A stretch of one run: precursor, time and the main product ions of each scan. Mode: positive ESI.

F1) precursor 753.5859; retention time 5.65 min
m/z = 146.9818; 184.0736; 466.2322; 548.4594; 548.4817; 569.4510; 570.4568; 693.4364; 694.4515; 732.5151; 735.5792; 736.6081; 753.5845
Rel. Int. = 20; 411; 11; 15; 30; 41; 207; 26; 274; 11; 34; 14; 999

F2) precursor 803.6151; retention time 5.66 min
m/z = 184.0736; 203.1442; 219.1748; 220.1781; 221.1814; 620.4729; 730.4700; 744.4628; 786.5334
Rel. Int. = 66; 24; 999; 743; 187; 47; 33; 48; 279

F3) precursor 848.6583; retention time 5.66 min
m/z = 184.0681; 219.1738; 250.2391; 429.4149; 575.5089; 730.5504; 771.5341; 788.5246; 804.5708; 830.5723; 830.5906; 831.5508
Rel. Int. = 96; 156; 223; 292; 169; 999; 880; 99; 399; 304; 203; 406

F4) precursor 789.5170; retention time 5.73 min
m/z = 181.0471; 184.0737; 185.0791; 219.1773; 337.1991; 343.2058; 476.3157; 502.3421; 730.5070; 730.5347; 730.5574; 731.5087; 731.5501; 754.5248; 756.5376; 756.5632; 757.5255; 757.5567; 780.5504; 781.5586; 789.5121
Rel. Int. = 22; 729; 45; 91; 30; 21; 237; 74; 45; 52; 60; 60; 579; 61; 164; 470; 46; 236; 999; 407; 624

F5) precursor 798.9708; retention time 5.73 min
m/z = 113.1366; 124.9987; 149.0237; 167.0328; 184.0733; 219.1711; 279.1615; 391.2833; 483.3904
Rel. Int. = 59; 31; 363; 36; 999; 41; 128; 976; 92

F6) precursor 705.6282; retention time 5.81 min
m/z = 124.9998; 184.0735; 185.0765; 186.0778; 687.5695; 703.3193
Rel. Int. = 32; 999; 406; 177; 47; 25

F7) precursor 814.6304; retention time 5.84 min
m/z = 184.0728; 756.5537
Rel. Int. = 158; 999

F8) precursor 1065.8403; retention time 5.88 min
m/z = 184.0739; 666.4817; 703.5761; 725.5565; 780.5671; 782.5710; 1065.8397
Rel. Int. = 167; 127; 999; 606; 45; 30; 609

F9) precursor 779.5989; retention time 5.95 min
m/z = 184.0737; 185.0777; 186.0793; 574.4919; 596.4726; 720.4658; 756.5513; 757.5604; 758.5646; 759.5685; 761.6004; 777.0433; 779.6017
Rel. Int. = 331; 15; 8; 12; 44; 51; 30; 67; 62; 14; 14; 7; 999

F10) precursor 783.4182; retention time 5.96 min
m/z = 124.9998; 184.0739; 185.0766
Rel. Int. = 36; 999; 105

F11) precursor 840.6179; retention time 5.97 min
m/z = 184.0735; 782.5700; 840.6205
Rel. Int. = 133; 999; 159

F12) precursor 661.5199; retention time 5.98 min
m/z = 184.0790; 236.2322; 264.2690; 280.2642; 308.2862; 500.8976; 502.5018; 520.5092; 600.4810; 643.4961; 643.5319; 661.5223
Rel. Int. = 32; 36; 99; 85; 51; 35; 536; 999; 143; 30; 79; 730

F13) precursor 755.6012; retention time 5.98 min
m/z = 146.9818; 184.0732; 185.0810; 365.1361; 457.2267; 502.3153; 550.4852; 571.4683; 572.4747; 669.4638; 696.4684; 705.5786; 706.5293; 706.5524; 728.5104; 732.5441; 744.5612; 753.1324
Rel. Int. = 103; 999; 125; 42; 31; 49; 52; 70; 328; 38; 562; 39; 117; 107; 346; 59; 553; 80

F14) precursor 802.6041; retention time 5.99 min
m/z = 184.0739; 219.1743; 220.1792; 502.3307; 619.4716; 743.4683; 744.5548; 780.5634; 781.5508; 785.5253
Rel. Int. = 240; 199; 89; 35; 119; 67; 999; 33; 27; 65

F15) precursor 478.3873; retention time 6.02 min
m/z = 88.1141; 194.1065; 281.0592; 355.2211; 401.2204; 401.2300; 444.2251; 461.2885; 461.3786; 478.3857
Rel. Int. = 999; 92; 37; 41; 220; 88; 46; 220; 47; 656

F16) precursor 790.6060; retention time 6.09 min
m/z = 184.0737; 369.3524; 404.3900; 649.5185; 732.5519
Rel. Int. = 227; 446; 156; 53; 999

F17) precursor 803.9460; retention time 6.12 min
m/z = 184.0738; 185.0752; 413.2653; 782.5682; 783.5678
Rel. Int. = 580; 50; 96; 999; 993

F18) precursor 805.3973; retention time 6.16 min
m/z = 184.0742; 185.0779; 186.0787; 621.4852; 622.4826; 745.4730; 746.4890; 758.5753; 759.5709; 760.5692; 780.5385; 782.5688; 783.5717; 784.5751; 785.5769; 786.5811
Rel. Int. = 863; 140; 56; 72; 50; 70; 101; 101; 191; 60; 25; 517; 999; 857; 439; 122

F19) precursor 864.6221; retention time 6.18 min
m/z = 184.0733; 522.5239; 540.5355; 608.3162; 628.5446; 806.5696; 806.6295; 847.5224; 864.6201
Rel. Int. = 146; 105; 226; 39; 107; 999; 32; 39; 157

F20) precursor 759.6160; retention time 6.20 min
m/z = 86.0980; 125.0003; 184.0734; 184.9624; 185.0758; 496.3388; 497.3433; 576.5044; 757.1367
Rel. Int. = 41; 92; 999; 60; 387; 29; 41; 24; 151

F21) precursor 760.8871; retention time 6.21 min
m/z = 86.0976; 124.9999; 184.0734; 185.0762; 186.0779; 758.1342
Rel. Int. = 31; 70; 999; 557; 287; 115

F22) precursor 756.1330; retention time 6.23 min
m/z = 124.9997; 184.0726; 737.5851; 737.6024
Rel. Int. = 27; 999; 49; 73

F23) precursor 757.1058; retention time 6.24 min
m/z = 124.9970; 125.0171; 184.0729; 185.0750
Rel. Int. = 31; 53; 999; 88

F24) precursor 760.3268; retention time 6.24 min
m/z = 86.0975; 125.0000; 184.0736; 185.0766; 186.0775
Rel. Int. = 23; 51; 999; 199; 29

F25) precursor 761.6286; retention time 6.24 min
m/z = 124.9993; 184.0734; 185.0764; 186.0776; 187.0811; 759.1393
Rel. Int. = 33; 999; 416; 283; 39; 28

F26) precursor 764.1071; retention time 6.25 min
m/z = 184.0727; 185.0755; 186.0753; 187.0892; 188.0842; 579.5110; 579.5320; 623.5037
Rel. Int. = 90; 46; 65; 30; 30; 26; 46; 999

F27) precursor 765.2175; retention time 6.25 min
m/z = 313.2711; 579.5370; 623.5020; 624.5045
Rel. Int. = 21; 106; 999; 250

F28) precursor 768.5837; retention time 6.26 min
m/z = 184.0741; 185.0751; 758.5687; 759.5712; 760.5765; 761.5817; 768.5842
Rel. Int. = 307; 44; 540; 999; 669; 139; 93

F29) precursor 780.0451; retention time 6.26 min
m/z = 184.0737; 185.0752; 758.5692; 759.5733; 760.5772
Rel. Int. = 540; 48; 960; 999; 176

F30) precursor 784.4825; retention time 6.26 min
m/z = 125.0001; 184.0734; 185.0761; 186.0778; 782.0531
Rel. Int. = 32; 999; 223; 85; 30

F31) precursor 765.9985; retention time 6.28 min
m/z = 580.5356; 623.5037; 624.5049
Rel. Int. = 185; 72; 999

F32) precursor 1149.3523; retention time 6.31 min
m/z = 184.0729; 746.5686; 747.5775; 758.5671; 759.5713; 780.5497; 781.5561; 782.5674; 1149.3418
Rel. Int. = 76; 22; 20; 999; 104; 36; 39; 466; 55

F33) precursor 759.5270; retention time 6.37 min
m/z = 86.0979; 125.0003; 184.0735; 185.0763; 757.1338
Rel. Int. = 22; 45; 999; 273; 55

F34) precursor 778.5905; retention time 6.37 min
m/z = 184.0730; 185.0719; 429.0856; 478.3145; 478.3300; 479.3399; 575.5206; 576.5244; 623.5025; 637.5275; 735.4136; 759.5676
Rel. Int. = 999; 74; 57; 22; 30; 30; 33; 74; 128; 52; 74; 607

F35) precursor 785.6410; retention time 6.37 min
m/z = 86.0983; 125.0003; 184.0738; 185.0764; 523.3589; 783.0645
Rel. Int. = 30; 72; 999; 395; 26; 140

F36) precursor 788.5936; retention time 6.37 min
m/z = 125.0015; 184.0735; 185.0765; 186.0783; 187.0775; 502.3247; 503.3232; 523.3496; 602.5203; 758.5714; 774.5972; 784.5857; 785.5859; 786.0436; 788.5981
Rel. Int. = 10; 164; 78; 64; 14; 5; 6; 5; 6; 14; 5; 23; 62; 11; 999

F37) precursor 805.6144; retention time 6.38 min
m/z = 184.0730; 185.0738; 758.5767; 759.5717; 784.5820; 785.5881; 805.6166
Rel. Int. = 421; 20; 33; 46; 999; 554; 88

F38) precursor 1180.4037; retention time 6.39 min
m/z = 184.0732; 758.5674; 759.5732; 782.5720; 783.5744; 784.5848; 785.5874; 786.6002; 808.5847; 809.5839
Rel. Int. = 77; 490; 61; 26; 25; 999; 114; 27; 52; 28

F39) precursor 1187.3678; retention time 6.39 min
m/z = 184.0745; 746.5724; 747.5589; 747.5805; 758.5698; 759.5602; 772.5858; 772.6087; 782.5729; 783.5721; 784.5854; 785.5901; 786.5990; 796.5712; 797.5875; 798.5914; 806.5641; 807.5688; 808.5811; 809.5864; 810.5936; 831.5942; 832.6102; 836.6034; 1187.3551
Rel. Int. = 122; 230; 70; 101; 203; 32; 92; 34; 179; 40; 999; 298; 109; 44; 41; 59; 473; 55; 557; 292; 57; 29; 28; 23; 405

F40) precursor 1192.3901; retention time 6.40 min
m/z = 184.0733; 758.5692; 759.5779; 782.5710; 783.5773; 784.5829; 785.5953; 808.5873; 809.5877
Rel. Int. = 74; 458; 31; 213; 32; 999; 77; 517; 55

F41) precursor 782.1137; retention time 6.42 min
m/z = 124.9978; 184.0728; 185.0770; 579.5380; 722.5067; 758.5702; 759.5441; 759.5841; 760.5838; 761.5674
Rel. Int. = 32; 999; 69; 175; 21; 47; 24; 68; 153; 41

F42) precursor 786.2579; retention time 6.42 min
m/z = 86.0977; 124.9999; 184.0735; 185.0765; 783.0608
Rel. Int. = 28; 53; 999; 212; 31

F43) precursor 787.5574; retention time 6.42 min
m/z = 125.0001; 184.0732; 185.0760; 186.0779; 187.0788; 772.5817; 773.5845; 784.5835; 785.5888
Rel. Int. = 33; 999; 346; 216; 22; 88; 24; 106; 28

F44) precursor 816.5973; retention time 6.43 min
m/z = 86.0988; 184.0725; 220.1729; 253.0704; 504.3443; 505.3494; 631.5767; 631.5931; 675.5347; 758.5674; 799.5228; 808.5846; 808.6036
Rel. Int. = 44; 999; 33; 42; 30; 30; 56; 33; 104; 551; 50; 134; 25

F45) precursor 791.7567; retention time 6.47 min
m/z = 184.0733; 185.0768; 605.5515; 606.5540; 649.5206; 650.5223
Rel. Int. = 343; 50; 23; 213; 68; 999

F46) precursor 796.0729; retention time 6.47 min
m/z = 125.0021; 184.0736; 185.0757; 186.0769; 528.3358; 528.3560; 529.3533; 579.5335; 601.5116; 606.5527; 623.4996; 624.5125; 654.5394; 747.4911; 748.4871; 766.5646; 766.5863; 772.5766; 778.5549; 784.5872; 785.5911; 786.5886; 786.6149; 787.5959; 788.6015; 789.5927; 790.5703; 796.0689
Rel. Int. = 27; 866; 65; 22; 31; 21; 38; 999; 34; 110; 85; 34; 23; 135; 31; 36; 62; 50; 104; 654; 386; 92; 29; 153; 96; 43; 51; 56

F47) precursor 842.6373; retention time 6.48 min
m/z = 184.0738; 784.5833; 842.6309
Rel. Int. = 133; 999; 196

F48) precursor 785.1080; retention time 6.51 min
m/z = 86.0977; 125.0001; 184.0732; 782.0624
Rel. Int. = 33; 72; 999; 51

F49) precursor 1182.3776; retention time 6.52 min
m/z = 184.0735; 734.5685; 735.5684; 736.5731; 758.5847; 759.5735; 766.5779; 767.5803; 768.5699; 772.5825; 773.5901; 774.5948; 784.5832; 785.5875; 786.5938; 787.5979; 792.5903; 794.5752; 796.5833; 797.5972; 807.5662; 808.5813; 809.5842; 810.5973; 811.5998; 812.6114; 834.5916
Rel. Int. = 145; 131; 137; 55; 29; 32; 35; 48; 42; 398; 115; 43; 999; 315; 98; 37; 26; 36; 246; 36; 21; 346; 55; 129; 152; 29; 25

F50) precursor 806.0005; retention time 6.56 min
m/z = 125.0008; 184.0736; 185.0757; 782.5773; 783.5726; 784.5847; 785.5919; 786.6004; 796.5842; 797.5844
Rel. Int. = 25; 768; 51; 39; 38; 999; 664; 28; 92; 79

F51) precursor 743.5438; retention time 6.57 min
m/z = 125.0002; 184.0737; 185.0760; 502.3286; 503.3319; 601.5190; 602.5225; 734.5636
Rel. Int. = 27; 999; 160; 20; 27; 74; 678; 30

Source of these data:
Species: Homo sapiens
Sample: clinical group: control; material: plasma
Data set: Metabolomics Workbench ST000663 - GNPS - Metabolic Syndrome Plasma Lipidomics
Keywords: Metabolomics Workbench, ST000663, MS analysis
